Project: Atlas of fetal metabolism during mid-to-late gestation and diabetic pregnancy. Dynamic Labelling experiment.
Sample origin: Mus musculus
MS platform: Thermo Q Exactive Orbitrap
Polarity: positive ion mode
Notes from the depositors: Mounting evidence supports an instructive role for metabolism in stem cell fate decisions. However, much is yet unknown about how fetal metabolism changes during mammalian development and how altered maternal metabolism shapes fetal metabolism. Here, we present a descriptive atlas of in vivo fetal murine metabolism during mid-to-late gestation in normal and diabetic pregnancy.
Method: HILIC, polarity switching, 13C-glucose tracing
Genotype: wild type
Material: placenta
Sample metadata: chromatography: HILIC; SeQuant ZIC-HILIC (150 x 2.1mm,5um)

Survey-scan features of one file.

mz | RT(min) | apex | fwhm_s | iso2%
732.8733 | 8.44 | 9.7e3 | 26 | -
213.1226 | 8.44 | 8.3e3 | 55 | -
879.1472 | 8.44 | 7.8e3 | 23 | -
235.1640 | 8.44 | 7.1e3 | 90 | -
425.9058 | 8.44 | 6.7e3 | 29 | -
321.9504 | 8.44 | 6.2e3 | 23 | -
99.0442 | 8.44 | 5.8e3 | 13 | -
151.0693 | 8.44 | 5.5e3 | 16 | -
169.1218 | 8.44 | 4.7e3 | 19 | -
562.1521 | 8.50 | 6.1e4 | 19 | -
372.1885 | 8.50 | 3.3e4 | 29 | -
293.0966 | 8.50 | 3.2e4 | 13 | -
110.0601 | 8.50 | 3.1e4 | 26 | -
298.1360 | 8.50 | 2.2e4 | 16 | -
176.9610 | 8.50 | 1.8e4 | 29 | -
810.7763 | 8.50 | 1.7e4 | 46 | -
748.2942 | 8.50 | 1.5e4 | 19 | -
401.9161 | 8.50 | 9.1e3 | 13 | -
121.9660 | 8.50 | 8.6e3 | 265 | -
278.9087 | 8.50 | 8.3e3 | 13 | -
423.8978 | 8.50 | 8.0e3 | 16 | -
115.0488 | 8.50 | 7.0e3 | 35 | -
360.8822 | 8.50 | 6.8e3 | 13 | -
117.0909 | 8.50 | 3.9e3 | 29 | -
100.1122 | 8.55 | 8.7e4 | 100 | -
346.0394 | 8.55 | 6.0e4 | 19 | -
262.9058 | 8.55 | 5.8e4 | 32 | -
231.0103 | 8.55 | 3.1e4 | 16 | -
158.9216 | 8.55 | 2.4e4 | 32 | -
271.0677 | 8.55 | 2.3e4 | 16 | -
377.1439 | 8.55 | 2.3e4 | 29 | -
380.8562 | 8.55 | 1.7e4 | 19 | -
469.0475 | 8.55 | 1.6e4 | 16 | -
278.8795 | 8.55 | 1.4e4 | 29 | -
240.9241 | 8.55 | 1.4e4 | 16 | -
219.1334 | 8.55 | 1.1e4 | 42 | -
584.1341 | 8.55 | 1.1e4 | 13 | -
743.0462 | 8.55 | 9.8e3 | 46 | -
244.8953 | 8.55 | 9.4e3 | 39 | -
368.0209 | 8.55 | 9.4e3 | 13 | -
398.8375 | 8.55 | 8.6e3 | 19 | -
743.2941 | 8.55 | 7.2e3 | 19 | -
119.0854 | 8.55 | 6.8e3 | 262 | -
114.1276 | 8.55 | 6.4e3 | 80 | -
121.1010 | 8.55 | 5.9e3 | 83 | -
257.0886 | 8.55 | 5.9e3 | 16 | -
198.9429 | 8.55 | 5.5e3 | 43 | -
219.0470 | 8.55 | 5.4e3 | 29 | -
183.9741 | 8.55 | 5.1e3 | 43 | -
101.0710 | 8.55 | 4.6e3 | 46 | -
293.0830 | 8.60 | 1.9e4 | 13 | -
382.8640 | 8.60 | 1.9e4 | 23 | -
810.6863 | 8.60 | 1.7e4 | 45 | -
810.5949 | 8.60 | 1.6e4 | 39 | -
247.1389 | 8.60 | 1.5e4 | 16 | -
743.2116 | 8.60 | 1.4e4 | 32 | -
83.0859 | 8.60 | 1.1e4 | 109 | -
810.2281 | 8.60 | 7.6e3 | 42 | -
191.0527 | 8.60 | 4.4e3 | 60 | -
631.1466 | 8.66 | 4.4e4 | 16 | -
283.0177 | 8.66 | 3.5e4 | 29 | -
233.1486 | 8.66 | 3.2e4 | 10 | -
109.0284 | 8.66 | 3.2e4 | 26 | -
178.9921 | 8.66 | 2.4e4 | 13 | -
220.0570 | 8.66 | 1.4e4 | 13 | -
653.1283 | 8.66 | 1.2e4 | 16 | -
216.1699 | 8.66 | 1.1e4 | 16 | -
300.8904 | 8.66 | 1.1e4 | 43 | -
204.1335 | 8.66 | 1.1e4 | 19 | -
246.0356 | 8.66 | 9.9e3 | 19 | -
249.0458 | 8.66 | 9.2e3 | 19 | -
354.0343 | 8.66 | 8.3e3 | 77 | -
256.0740 | 8.66 | 8.1e3 | 16 | -
110.0318 | 8.66 | 6.8e3 | 16 | -
286.0277 | 8.66 | 5.9e3 | 23 | -
289.0377 | 8.66 | 5.4e3 | 16 | -
137.1321 | 8.66 | 3.9e3 | 13 | -
219.0045 | 8.71 | 7.4e4 | 19 | -
232.1396 | 8.71 | 4.6e4 | 16 | -
313.0280 | 8.71 | 2.4e4 | 19 | -
220.0077 | 8.71 | 2.2e4 | 19 | -
237.0147 | 8.71 | 1.9e4 | 19 | -
528.0780 | 8.71 | 1.7e4 | 16 | -
221.0111 | 8.71 | 1.6e4 | 16 | -
285.1197 | 8.71 | 1.6e4 | 26 | -
140.9943 | 8.71 | 1.4e4 | 19 | -
222.0146 | 8.71 | 1.3e4 | 16 | -
559.1554 | 8.71 | 1.0e4 | 46 | -
238.0181 | 8.71 | 8.7e3 | 13 | -
139.0386 | 8.71 | 7.7e3 | 16 | -
675.1101 | 8.71 | 6.9e3 | 13 | -
243.0254 | 8.76 | 6.5e4 | 26 | 9
244.0781 | 8.76 | 3.6e4 | 16 | -
273.0357 | 8.76 | 2.6e4 | 23 | -
290.1445 | 8.76 | 1.7e4 | 16 | -
219.0259 | 8.76 | 1.6e4 | 16 | -
522.0701 | 8.76 | 1.6e4 | 16 | -
550.0597 | 8.76 | 7.0e3 | 13 | -
338.1429 | 8.76 | 6.0e3 | 37 | -
322.8721 | 8.76 | 5.9e3 | 33 | -
286.9890 | 8.76 | 5.5e3 | 16 | -
162.9973 | 8.76 | 5.2e3 | 23 | -
231.0969 | 8.76 | 4.8e3 | 13 | -
300.8616 | 8.76 | 4.8e3 | 27 | -
260.0520 | 8.76 | 4.6e3 | 16 | -
181.0077 | 8.82 | 2.9e4 | 30 | -
261.1200 | 8.82 | 2.4e4 | 71 | -
252.9919 | 8.82 | 2.2e4 | 19 | -
180.9034 | 8.82 | 1.9e4 | 77 | -
198.0270 | 8.82 | 1.9e4 | 17 | -
145.0491 | 8.82 | 1.8e4 | 43 | -
274.9738 | 8.82 | 1.2e4 | 23 | -
262.1497 | 8.82 | 1.1e4 | 19 | -
85.0287 | 8.82 | 1.1e4 | 33 | -
116.1433 | 8.82 | 1.0e4 | 23 | -
647.1141 | 8.82 | 9.3e3 | 23 | -
441.1090 | 8.82 | 7.3e3 | 13 | -
163.0596 | 8.82 | 6.9e3 | 23 | -
319.1599 | 8.82 | 6.7e3 | 20 | -
346.1229 | 8.82 | 6.6e3 | 16 | -
234.0882 | 8.82 | 6.6e3 | 30 | -
335.0099 | 8.82 | 6.4e3 | 13 | -
372.9502 | 8.82 | 6.2e3 | 26 | -
313.1105 | 8.82 | 6.0e3 | 13 | -
194.0977 | 8.82 | 5.1e3 | 17 | -
118.0904 | 8.82 | 4.0e3 | 43 | -
522.2006 | 8.87 | 7.5e4 | 26 | -
325.1115 | 8.87 | 5.7e4 | 26 | -
487.1634 | 8.87 | 2.2e4 | 26 | -
730.2339 | 8.87 | 2.2e4 | 37 | -
543.1298 | 8.87 | 1.4e4 | 23 | -
144.9926 | 8.87 | 1.3e4 | 64 | -
428.0775 | 8.87 | 1.2e4 | 14 | -
303.0461 | 8.87 | 9.4e3 | 27 | -
708.2515 | 8.87 | 7.9e3 | 37 | -
505.1740 | 8.87 | 5.7e3 | 19 | -
164.9296 | 8.93 | 9.0e4 | 71 | -
584.0863 | 8.93 | 3.5e4 | 24 | 21
589.0417 | 8.93 | 3.0e4 | 20 | -
422.0340 | 8.93 | 2.9e4 | 37 | -
97.0286 | 8.93 | 2.3e4 | 17 | -
611.0234 | 8.93 | 2.0e4 | 20 | -
112.1082 | 8.93 | 1.6e4 | 90 | -
103.0616 | 8.93 | 1.2e4 | 20 | -
738.2416 | 8.93 | 9.8e3 | 20 | -
290.1697 | 8.93 | 9.4e3 | 14 | -
567.0597 | 8.93 | 7.7e3 | 14 | -
329.1553 | 8.93 | 7.5e3 | 20 | -
590.1062 | 8.93 | 7.1e3 | 14 | -
306.8695 | 8.93 | 6.2e3 | 44 | -
421.1716 | 8.93 | 6.0e3 | 54 | -
617.6947 | 8.98 | 3.4e4 | 24 | -
823.9253 | 8.98 | 2.0e4 | 24 | -
471.0570 | 8.98 | 2.0e4 | 17 | -
134.0445 | 8.98 | 2.0e4 | 24 | -
298.0513 | 8.98 | 1.8e4 | 14 | -
465.0489 | 8.98 | 1.7e4 | 17 | -
201.0977 | 8.98 | 1.5e4 | 14 | -
988.7115 | 8.98 | 1.3e4 | 27 | -
284.8876 | 8.98 | 1.2e4 | 64 | -
199.0318 | 8.98 | 1.2e4 | 21 | -
618.5717 | 8.98 | 1.1e4 | 27 | -
404.0932 | 8.98 | 1.0e4 | 17 | -
116.1069 | 8.98 | 1.0e4 | 44 | -
549.5088 | 8.98 | 7.7e3 | 14 | -
218.1242 | 8.98 | 7.4e3 | 14 | -
234.0664 | 8.98 | 5.3e3 | 27 | -
81.0702 | 8.98 | 3.4e3 | 20 | -
617.8206 | 9.04 | 8.2e4 | 24 | -
706.2230 | 9.04 | 7.9e4 | 24 | -
205.1178 | 9.04 | 7.3e4 | 14 | -
618.1964 | 9.04 | 6.6e4 | 24 | -
706.3657 | 9.04 | 6.3e4 | 24 | -
706.0795 | 9.04 | 6.1e4 | 27 | -
705.9364 | 9.04 | 5.3e4 | 27 | -
988.1096 | 9.04 | 4.3e4 | 24 | -
252.0479 | 9.04 | 3.2e4 | 64 | -
102.1279 | 9.04 | 3.0e4 | 27 | -
823.5916 | 9.04 | 2.9e4 | 27 | -
706.5091 | 9.04 | 2.8e4 | 27 | -
705.7924 | 9.04 | 2.6e4 | 21 | -
988.3104 | 9.04 | 2.6e4 | 27 | -
618.4472 | 9.04 | 2.6e4 | 24 | -
987.9100 | 9.04 | 2.4e4 | 24 | -
823.4248 | 9.04 | 2.1e4 | 34 | -
988.5112 | 9.04 | 2.1e4 | 24 | -
464.2330 | 9.04 | 1.3e4 | 14 | -
823.2565 | 9.04 | 1.0e4 | 27 | -
987.7087 | 9.04 | 1.0e4 | 24 | -
549.3963 | 9.04 | 9.3e3 | 24 | -
587.0962 | 9.04 | 7.9e3 | 14 | -
234.0640 | 9.04 | 6.8e3 | 30 | -
386.0454 | 9.10 | 8.4e4 | 17 | -
492.2390 | 9.10 | 1.9e4 | 14 | -
538.0810 | 9.10 | 1.8e4 | 14 | -
706.6520 | 9.10 | 1.7e4 | 30 | -
506.0041 | 9.10 | 1.0e4 | 14 | -
202.8851 | 9.10 | 9.3e3 | 58 | -
430.0090 | 9.10 | 8.3e3 | 17 | -
160.9665 | 9.10 | 7.5e3 | 51 | -
242.8776 | 9.10 | 5.6e3 | 41 | -
242.1572 | 9.10 | 4.2e3 | 38 | -
283.0178 | 9.16 | 8.1e4 | 20 | 13
243.0731 | 9.16 | 6.1e4 | 28 | -
408.0276 | 9.16 | 2.8e4 | 17 | -
304.9997 | 9.16 | 2.7e4 | 31 | -
145.0967 | 9.16 | 2.1e4 | 31 | -
265.0551 | 9.16 | 1.5e4 | 31 | -
133.0586 | 9.16 | 1.3e4 | 14 | -
278.0626 | 9.16 | 1.1e4 | 17 | -
424.9580 | 9.16 | 7.2e3 | 24 | -
287.0372 | 9.16 | 5.8e3 | 24 | -
99.0442 | 9.16 | 5.6e3 | 28 | -
98.9844 | 9.22 | 5.6e4 | 20 | -
127.0388 | 9.22 | 4.8e4 | 20 | -
225.0150 | 9.22 | 3.8e4 | 20 | -
207.0047 | 9.22 | 2.1e4 | 17 | -
226.0186 | 9.22 | 1.3e4 | 14 | -
128.0421 | 9.22 | 1.1e4 | 14 | -
289.0378 | 9.22 | 1.1e4 | 14 | -
140.0103 | 9.22 | 8.4e3 | 20 | -
286.0278 | 9.22 | 7.7e3 | 14 | -
129.0454 | 9.22 | 7.0e3 | 14 | -
326.9816 | 9.22 | 6.8e3 | 31 | -
154.0439 | 9.22 | 4.6e3 | 48 | -
318.1761 | 9.27 | 3.5e4 | 13 | -
375.1130 | 9.27 | 1.7e4 | 13 | -
299.0840 | 9.27 | 1.6e4 | 13 | -
143.1175 | 9.27 | 1.5e4 | 27 | -
333.0570 | 9.27 | 8.3e3 | 20 | -
448.9711 | 9.27 | 7.7e3 | 13 | -
228.0252 | 9.27 | 6.9e3 | 14 | -
283.1740 | 9.27 | 5.9e3 | 47 | -
212.0735 | 9.27 | 5.3e3 | 24 | -
122.0599 | 9.27 | 4.6e3 | 83 | -
103.9557 | 9.27 | 4.2e3 | 24 | -
117.0909 | 9.27 | 3.7e3 | 24 | -
551.9648 | 9.33 | 8.0e4 | 20 | -
126.0912 | 9.33 | 3.2e4 | 48 | -
573.9466 | 9.33 | 2.9e4 | 20 | -
309.1644 | 9.33 | 2.5e4 | 17 | -
426.9895 | 9.33 | 1.7e4 | 41 | -
595.9286 | 9.33 | 1.4e4 | 20 | -
545.9570 | 9.33 | 1.2e4 | 17 | -
315.1846 | 9.33 | 1.1e4 | 13 | -
671.9234 | 9.33 | 1.1e4 | 20 | -
567.9389 | 9.33 | 9.5e3 | 13 | -
829.8337 | 9.33 | 6.0e3 | 20 | -
225.1227 | 9.33 | 4.5e3 | 37 | -
141.0654 | 9.33 | 3.6e3 | 34 | -
290.1447 | 9.38 | 6.0e4 | 14 | -
262.1384 | 9.38 | 4.3e4 | 14 | -
337.1704 | 9.38 | 2.7e4 | 17 | -
263.0862 | 9.38 | 1.8e4 | 14 | -
176.0370 | 9.38 | 9.0e3 | 14 | -
684.2527 | 9.44 | 6.7e4 | 24 | -
192.0496 | 9.44 | 4.8e4 | 21 | -
621.8175 | 9.44 | 4.2e4 | 24 | -
667.2259 | 9.44 | 2.8e4 | 24 | -
325.1115 | 9.44 | 2.2e4 | 24 | -
832.0826 | 9.44 | 1.7e4 | 21 | -
649.2156 | 9.44 | 1.3e4 | 27 | -
997.8998 | 9.44 | 1.3e4 | 24 | -
174.0393 | 9.44 | 8.4e3 | 14 | -
705.1815 | 9.44 | 7.6e3 | 17 | -
713.0709 | 9.44 | 7.4e3 | 17 | -
166.9744 | 9.44 | 6.5e3 | 41 | -
204.9221 | 9.44 | 5.5e3 | 14 | -
340.8821 | 9.44 | 5.0e3 | 54 | -
993.3027 | 9.50 | 8.7e4 | 27 | -
689.2081 | 9.50 | 7.9e4 | 24 | 10
993.9041 | 9.50 | 7.3e4 | 24 | -
710.5046 | 9.50 | 7.3e4 | 31 | -
994.1045 | 9.50 | 5.0e4 | 27 | -
621.0661 | 9.50 | 4.7e4 | 24 | -
827.7516 | 9.50 | 4.6e4 | 27 | -
993.1018 | 9.50 | 3.6e4 | 21 | -
186.9114 | 9.50 | 3.6e4 | 51 | -
831.7488 | 9.50 | 3.0e4 | 17 | -
831.5827 | 9.50 | 2.1e4 | 21 | -
226.9035 | 9.50 | 1.7e4 | 51 | -
997.6978 | 9.50 | 1.6e4 | 17 | -
146.1648 | 9.50 | 1.4e4 | 65 | -
156.9480 | 9.50 | 1.4e4 | 14 | -
78.8806 | 9.50 | 1.2e4 | 21 | -
372.5435 | 9.50 | 1.2e4 | 14 | -
998.0981 | 9.50 | 1.2e4 | 21 | -
998.2995 | 9.50 | 1.1e4 | 17 | -
78.8965 | 9.50 | 1.1e4 | 28 | -
274.9093 | 9.50 | 1.0e4 | 24 | -
835.2479 | 9.50 | 9.6e3 | 11 | -
832.4172 | 9.50 | 9.5e3 | 27 | -
809.1641 | 9.50 | 7.1e3 | 14 | -
78.9124 | 9.50 | 7.0e3 | 14 | -
128.1068 | 9.50 | 6.8e3 | 97 | -
998.5032 | 9.50 | 6.7e3 | 14 | -
342.1382 | 9.50 | 5.4e3 | 17 | -
89.0793 | 9.50 | 4.9e3 | 83 | -
193.0942 | 9.56 | 6.0e4 | 21 | -
144.9270 | 9.56 | 4.8e4 | 55 | -
744.0795 | 9.56 | 4.4e4 | 17 | -
209.0682 | 9.56 | 3.2e4 | 21 | -
234.9168 | 9.56 | 2.0e4 | 38 | -
445.1629 | 9.56 | 1.9e4 | 27 | -
220.9243 | 9.56 | 1.5e4 | 64 | -
147.1124 | 9.56 | 1.5e4 | 31 | -
621.9422 | 9.56 | 1.4e4 | 31 | -
212.0327 | 9.56 | 1.2e4 | 41 | -
168.9456 | 9.56 | 1.2e4 | 45 | -
242.9064 | 9.56 | 1.1e4 | 55 | -
216.0656 | 9.56 | 9.2e3 | 139 | -
234.0669 | 9.56 | 7.6e3 | 17 | -
78.8647 | 9.56 | 7.0e3 | 21 | -
249.0707 | 9.56 | 6.2e3 | 14 | -
250.8909 | 9.56 | 5.8e3 | 38 | -
175.1185 | 9.56 | 5.1e3 | 41 | -
230.9635 | 9.62 | 2.3e4 | 14 | -
161.1281 | 9.62 | 1.1e4 | 24 | -
112.0756 | 9.62 | 6.5e3 | 44 | -
713.3581 | 9.62 | 5.6e3 | 28 | -
260.1959 | 9.67 | 5.7e4 | 17 | -
221.1486 | 9.67 | 4.8e4 | 17 | -
208.9818 | 9.67 | 3.3e4 | 17 | -
404.0239 | 9.67 | 3.3e4 | 21 | -
112.1084 | 9.67 | 1.5e4 | 72 | -
186.9997 | 9.73 | 7.4e4 | 20 | -
308.0900 | 9.73 | 6.0e4 | 24 | -
148.0600 | 9.73 | 5.8e4 | 44 | -
238.0373 | 9.73 | 4.6e4 | 10 | -
140.9944 | 9.73 | 3.9e4 | 20 | -
327.0785 | 9.73 | 3.7e4 | 13 | -
305.0967 | 9.73 | 2.9e4 | 10 | -
339.0576 | 9.73 | 2.9e4 | 14 | -
190.0099 | 9.73 | 1.7e4 | 24 | -
211.9920 | 9.73 | 1.0e4 | 14 | -
143.0011 | 9.73 | 9.4e3 | 20 | -
124.0755 | 9.73 | 5.8e3 | 146 | -
121.1011 | 9.73 | 5.8e3 | 65 | -
733.1059 | 9.79 | 8.5e4 | 17 | 16
212.0839 | 9.79 | 8.2e4 | 24 | -
276.1947 | 9.79 | 7.8e4 | 848 | -
590.0878 | 9.79 | 5.6e4 | 17 | -
248.0758 | 9.79 | 4.3e4 | 13 | -
262.0497 | 9.79 | 3.8e4 | 24 | -
348.0693 | 9.79 | 2.6e4 | 20 | -
185.0763 | 9.79 | 2.2e4 | 24 | -
154.0858 | 9.79 | 1.9e4 | 24 | -
724.0700 | 9.79 | 1.9e4 | 13 | -
168.0685 | 9.79 | 1.8e4 | 34 | -
228.1950 | 9.79 | 1.8e4 | 576 | -
667.0795 | 9.79 | 1.5e4 | 13 | -
466.0117 | 9.79 | 1.5e4 | 20 | -
333.0851 | 9.79 | 1.3e4 | 20 | -
176.1277 | 9.79 | 1.2e4 | 24 | -
139.0498 | 9.79 | 1.0e4 | 233 | -
147.0800 | 9.79 | 1.0e4 | 31 | -
230.2468 | 9.79 | 9.9e3 | 245 | -
713.2148 | 9.79 | 8.9e3 | 27 | -
153.1018 | 9.79 | 8.7e3 | 24 | -
870.3042 | 9.79 | 8.6e3 | 37 | -
110.0965 | 9.79 | 6.6e3 | 185 | -
228.1225 | 9.79 | 6.4e3 | 101 | -
536.1631 | 9.79 | 5.9e3 | 37 | -
158.1647 | 9.79 | 5.5e3 | 305 | -
157.0855 | 9.79 | 5.5e3 | 71 | -
657.1206 | 9.84 | 8.1e4 | 17 | -
755.0875 | 9.84 | 8.0e4 | 17 | 15
651.1132 | 9.84 | 5.9e4 | 17 | -
213.0938 | 9.84 | 5.8e4 | 20 | -
275.5663 | 9.84 | 4.6e4 | 17 | -
313.0630 | 9.84 | 4.4e4 | 17 | -
190.0493 | 9.84 | 4.0e4 | 354 | -
136.0212 | 9.84 | 4.0e4 | 141 | -
194.1170 | 9.84 | 3.6e4 | 120 | -
70.5704 | 9.84 | 3.5e4 | 14 | -
277.1020 | 9.84 | 3.3e4 | 14 | -
669.0759 | 9.84 | 3.2e4 | 17 | -
298.5691 | 9.84 | 3.1e4 | 14 | -
484.2750 | 9.84 | 2.8e4 | 14 | -
338.3402 | 9.84 | 2.8e4 | 234 | -
190.1069 | 9.84 | 2.7e4 | 195 | -
142.0859 | 9.84 | 2.7e4 | 27 | -
679.1029 | 9.84 | 2.7e4 | 17 | -
892.2868 | 9.84 | 2.5e4 | 31 | -
777.0694 | 9.84 | 2.4e4 | 17 | -
279.0922 | 9.84 | 2.1e4 | 691 | -
269.5665 | 9.84 | 2.0e4 | 14 | -
671.0732 | 9.84 | 1.5e4 | 14 | -
612.0680 | 9.84 | 1.5e4 | 13 | -
799.0510 | 9.84 | 1.3e4 | 17 | -
315.0787 | 9.84 | 1.3e4 | 20 | -
122.0810 | 9.84 | 1.2e4 | 209 | -
158.0807 | 9.84 | 1.2e4 | 166 | -
290.2678 | 9.84 | 1.2e4 | 92 | -
222.1119 | 9.84 | 1.0e4 | 242 | -
226.1795 | 9.84 | 7.8e3 | 148 | -
211.1688 | 9.84 | 7.2e3 | 65 | -
701.0835 | 9.84 | 7.2e3 | 24 | -
235.1690 | 9.84 | 7.1e3 | 58 | -
258.2783 | 9.84 | 7.0e3 | 114 | -
